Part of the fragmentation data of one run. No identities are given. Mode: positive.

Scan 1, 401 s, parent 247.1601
1. mz=80.9465; abundance=0.120
2. mz=83.0616; abundance=0.070
3. mz=124.0866; abundance=1.000
4. mz=125.0852; abundance=0.085
5. mz=148.0837; abundance=0.110
6. mz=165.1059; abundance=0.070
7. mz=189.1133; abundance=0.185
8. mz=223.8657; abundance=0.072
9. mz=230.1423; abundance=0.167
10. mz=247.1611; abundance=0.170

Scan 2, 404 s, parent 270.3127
1. mz=146.0688; abundance=1.000
2. mz=175.0388; abundance=0.641
3. mz=184.8910; abundance=0.462

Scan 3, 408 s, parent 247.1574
1. mz=80.9463; abundance=0.027
2. mz=124.0852; abundance=1.000
3. mz=125.0868; abundance=0.129
4. mz=149.0881; abundance=0.032
5. mz=165.1116; abundance=0.077
6. mz=177.0990; abundance=0.029
7. mz=190.1146; abundance=0.037
8. mz=206.1389; abundance=0.036
9. mz=223.9880; abundance=0.027
10. mz=235.8759; abundance=0.028

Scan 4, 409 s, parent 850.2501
1. mz=223.0618; abundance=0.310
2. mz=281.0510; abundance=0.228
3. mz=299.0631; abundance=0.214
4. mz=355.0676; abundance=1.000
5. mz=357.0692; abundance=0.335
6. mz=359.0273; abundance=0.358
7. mz=371.0992; abundance=0.904
8. mz=430.0841; abundance=0.194
9. mz=445.1223; abundance=0.397
10. mz=446.1212; abundance=0.355

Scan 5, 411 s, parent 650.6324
1. mz=123.1130; abundance=0.098
2. mz=146.0241; abundance=0.133
3. mz=264.2676; abundance=1.000
4. mz=265.2672; abundance=0.186
5. mz=282.2747; abundance=0.149
6. mz=520.3231; abundance=0.273
7. mz=614.6140; abundance=0.194
8. mz=632.6464; abundance=0.196
9. mz=633.6318; abundance=0.114
10. mz=647.5742; abundance=0.114

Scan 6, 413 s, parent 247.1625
1. mz=80.9474; abundance=0.116
2. mz=124.0258; abundance=0.059
3. mz=124.0859; abundance=1.000
4. mz=125.0874; abundance=0.216
5. mz=148.0840; abundance=0.158
6. mz=187.9914; abundance=0.045
7. mz=189.1088; abundance=0.098
8. mz=190.0522; abundance=0.048
9. mz=190.1129; abundance=0.045
10. mz=247.1659; abundance=0.267

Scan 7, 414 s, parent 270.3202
1. mz=80.9500; abundance=1.000
2. mz=156.9911; abundance=0.778
3. mz=158.1887; abundance=0.694
4. mz=162.9894; abundance=0.972
5. mz=186.2253; abundance=0.944
6. mz=233.0811; abundance=0.778

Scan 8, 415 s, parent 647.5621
1. mz=82.9428; abundance=0.167
2. mz=198.8522; abundance=0.133
3. mz=251.0853; abundance=0.143
4. mz=264.2690; abundance=1.000
5. mz=265.2709; abundance=0.256
6. mz=402.9643; abundance=0.136
7. mz=632.6293; abundance=0.949
8. mz=633.6346; abundance=0.188
9. mz=644.4916; abundance=0.147
10. mz=647.5535; abundance=0.283

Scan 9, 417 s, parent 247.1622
1. mz=80.9472; abundance=0.117
2. mz=90.9746; abundance=0.035
3. mz=118.9624; abundance=0.042
4. mz=124.0853; abundance=1.000
5. mz=148.0926; abundance=0.077
6. mz=163.9624; abundance=0.047
7. mz=164.9632; abundance=0.050
8. mz=165.1132; abundance=0.117
9. mz=178.9554; abundance=0.057
10. mz=192.0819; abundance=0.056

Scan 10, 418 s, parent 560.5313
1. mz=107.9679; abundance=0.738
2. mz=111.0684; abundance=0.425
3. mz=158.9614; abundance=0.500
4. mz=196.8597; abundance=0.425
5. mz=281.8188; abundance=0.437
6. mz=299.1179; abundance=0.450
7. mz=375.1768; abundance=0.538
8. mz=384.9899; abundance=0.862
9. mz=558.5269; abundance=0.587
10. mz=560.5261; abundance=1.000

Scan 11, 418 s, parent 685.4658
1. mz=225.0456; abundance=0.860
2. mz=254.8204; abundance=0.744
3. mz=367.1810; abundance=1.000
4. mz=448.8477; abundance=0.767
5. mz=472.7984; abundance=0.767
6. mz=527.4041; abundance=0.883
7. mz=537.2905; abundance=0.791
8. mz=572.5885; abundance=0.721
9. mz=611.6451; abundance=0.767
10. mz=651.9672; abundance=0.791

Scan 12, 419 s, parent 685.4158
1. mz=119.0840; abundance=0.590
2. mz=191.8760; abundance=0.541
3. mz=198.8592; abundance=0.557
4. mz=247.9883; abundance=0.557
5. mz=351.2069; abundance=0.590
6. mz=415.2235; abundance=0.819
7. mz=521.2798; abundance=0.574
8. mz=543.2822; abundance=0.574
9. mz=658.9309; abundance=0.623
10. mz=683.4690; abundance=1.000

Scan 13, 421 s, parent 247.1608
1. mz=88.0762; abundance=0.110
2. mz=119.9710; abundance=0.066
3. mz=124.0871; abundance=1.000
4. mz=125.0897; abundance=0.401
5. mz=149.0850; abundance=0.079
6. mz=164.9558; abundance=0.048
7. mz=201.9111; abundance=0.073
8. mz=206.1382; abundance=0.070
9. mz=213.0117; abundance=0.046
10. mz=234.8552; abundance=0.068

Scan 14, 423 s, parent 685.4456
1. mz=140.0691; abundance=0.643
2. mz=213.0085; abundance=0.607
3. mz=226.9546; abundance=0.858
4. mz=284.9600; abundance=0.929
5. mz=319.1077; abundance=0.858
6. mz=338.0365; abundance=0.679
7. mz=478.8379; abundance=0.643
8. mz=625.3751; abundance=0.803
9. mz=668.0774; abundance=0.661
10. mz=683.3243; abundance=1.000

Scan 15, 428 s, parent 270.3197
1. mz=135.0013; abundance=0.418
2. mz=144.9937; abundance=0.400
3. mz=151.0540; abundance=0.637
4. mz=186.2187; abundance=1.000
5. mz=213.1174; abundance=0.564
6. mz=217.9960; abundance=0.946
7. mz=232.9805; abundance=0.982
8. mz=254.2487; abundance=0.728

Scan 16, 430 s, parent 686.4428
1. mz=123.9503; abundance=0.138
2. mz=218.8517; abundance=0.104
3. mz=220.9113; abundance=0.087
4. mz=372.9806; abundance=0.085
5. mz=391.8044; abundance=0.110
6. mz=487.1142; abundance=0.096
7. mz=629.1099; abundance=0.124
8. mz=640.9969; abundance=0.096
9. mz=683.6016; abundance=0.166
10. mz=686.4405; abundance=1.000

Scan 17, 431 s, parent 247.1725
1. mz=80.9500; abundance=0.056
2. mz=90.9784; abundance=0.039
3. mz=124.0851; abundance=1.000
4. mz=124.1670; abundance=0.032
5. mz=125.0886; abundance=0.049
6. mz=148.0858; abundance=0.047
7. mz=165.1156; abundance=0.123
8. mz=206.1307; abundance=0.073
9. mz=235.8872; abundance=0.027

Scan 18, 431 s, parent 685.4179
1. mz=80.9464; abundance=0.517
2. mz=221.0834; abundance=0.567
3. mz=223.8844; abundance=0.567
4. mz=261.0187; abundance=0.567
5. mz=379.9231; abundance=0.567
6. mz=482.9204; abundance=0.800
7. mz=511.8326; abundance=0.833
8. mz=569.3842; abundance=1.000
9. mz=570.3917; abundance=0.783
10. mz=636.0131; abundance=0.550

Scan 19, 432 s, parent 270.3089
1. mz=80.9485; abundance=0.099
2. mz=133.9786; abundance=0.060
3. mz=161.9863; abundance=0.099
4. mz=186.2174; abundance=0.196
5. mz=189.1072; abundance=0.104
6. mz=211.1711; abundance=0.053
7. mz=254.2460; abundance=0.152
8. mz=255.2433; abundance=0.053
9. mz=267.2692; abundance=0.056
10. mz=270.3130; abundance=1.000

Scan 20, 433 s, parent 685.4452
1. mz=285.8446; abundance=0.079
2. mz=296.8719; abundance=0.077
3. mz=341.1749; abundance=0.074
4. mz=350.9352; abundance=0.095
5. mz=369.3459; abundance=0.092
6. mz=455.9084; abundance=0.095
7. mz=489.0995; abundance=0.081
8. mz=570.3777; abundance=0.101
9. mz=669.8715; abundance=0.081
10. mz=685.4378; abundance=1.000

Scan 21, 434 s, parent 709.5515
1. mz=80.9457; abundance=0.240
2. mz=200.9446; abundance=0.120
3. mz=251.9200; abundance=0.107
4. mz=286.8473; abundance=0.110
5. mz=341.2075; abundance=0.386
6. mz=342.2129; abundance=0.140
7. mz=466.9027; abundance=0.120
8. mz=525.0093; abundance=0.146
9. mz=707.1650; abundance=0.354
10. mz=709.5577; abundance=1.000

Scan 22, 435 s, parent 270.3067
1. mz=82.9560; abundance=0.418
2. mz=85.0997; abundance=0.691
3. mz=184.8774; abundance=0.418
4. mz=186.2280; abundance=0.727
5. mz=187.2286; abundance=1.000
6. mz=189.1150; abundance=0.545
7. mz=205.1218; abundance=0.436
8. mz=254.2503; abundance=0.836

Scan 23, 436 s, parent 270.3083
1. mz=125.0567; abundance=0.771
2. mz=134.9960; abundance=0.833
3. mz=186.2252; abundance=0.750
4. mz=187.9841; abundance=0.542
5. mz=189.1210; abundance=0.812
6. mz=254.2449; abundance=1.000

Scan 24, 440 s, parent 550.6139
1. mz=117.9607; abundance=1.000
2. mz=123.0553; abundance=0.851
3. mz=164.9173; abundance=0.872
4. mz=175.9504; abundance=0.872
5. mz=216.9196; abundance=0.894
6. mz=217.0169; abundance=0.787
7. mz=296.3304; abundance=0.660
8. mz=298.3446; abundance=0.766
9. mz=327.2180; abundance=0.723
10. mz=548.3210; abundance=0.723

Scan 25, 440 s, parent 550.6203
1. mz=80.9501; abundance=0.063
2. mz=123.0696; abundance=0.032
3. mz=158.9654; abundance=0.061
4. mz=196.8663; abundance=0.080
5. mz=226.9516; abundance=0.051
6. mz=297.3257; abundance=0.039
7. mz=298.3470; abundance=0.059
8. mz=299.3487; abundance=0.045
9. mz=419.9798; abundance=0.043
10. mz=550.6285; abundance=1.000

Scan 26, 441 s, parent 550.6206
1. mz=191.0636; abundance=0.058
2. mz=208.8882; abundance=0.058
3. mz=216.9248; abundance=0.073
4. mz=253.1152; abundance=0.076
5. mz=256.8185; abundance=0.054
6. mz=293.8478; abundance=0.054
7. mz=298.3445; abundance=0.136
8. mz=299.3529; abundance=0.060
9. mz=374.7564; abundance=0.064
10. mz=550.6263; abundance=1.000

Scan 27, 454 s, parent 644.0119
1. mz=192.9397; abundance=0.105
2. mz=244.8902; abundance=0.119
3. mz=272.9513; abundance=0.135
4. mz=284.9258; abundance=0.143
5. mz=289.9220; abundance=0.121
6. mz=318.8347; abundance=0.084
7. mz=382.8619; abundance=0.121
8. mz=546.0972; abundance=0.100
9. mz=641.3428; abundance=0.092
10. mz=644.0102; abundance=1.000

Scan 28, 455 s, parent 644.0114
1. mz=188.9159; abundance=0.104
2. mz=209.9391; abundance=0.096
3. mz=267.7592; abundance=0.067
4. mz=328.1760; abundance=0.144
5. mz=387.7496; abundance=0.087
6. mz=446.6991; abundance=0.064
7. mz=561.7371; abundance=0.080
8. mz=577.1905; abundance=0.091
9. mz=627.9406; abundance=0.071
10. mz=644.0129; abundance=1.000

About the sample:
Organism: Homo sapiens
Mass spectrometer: maXis
Data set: DrugMetabolism
Repository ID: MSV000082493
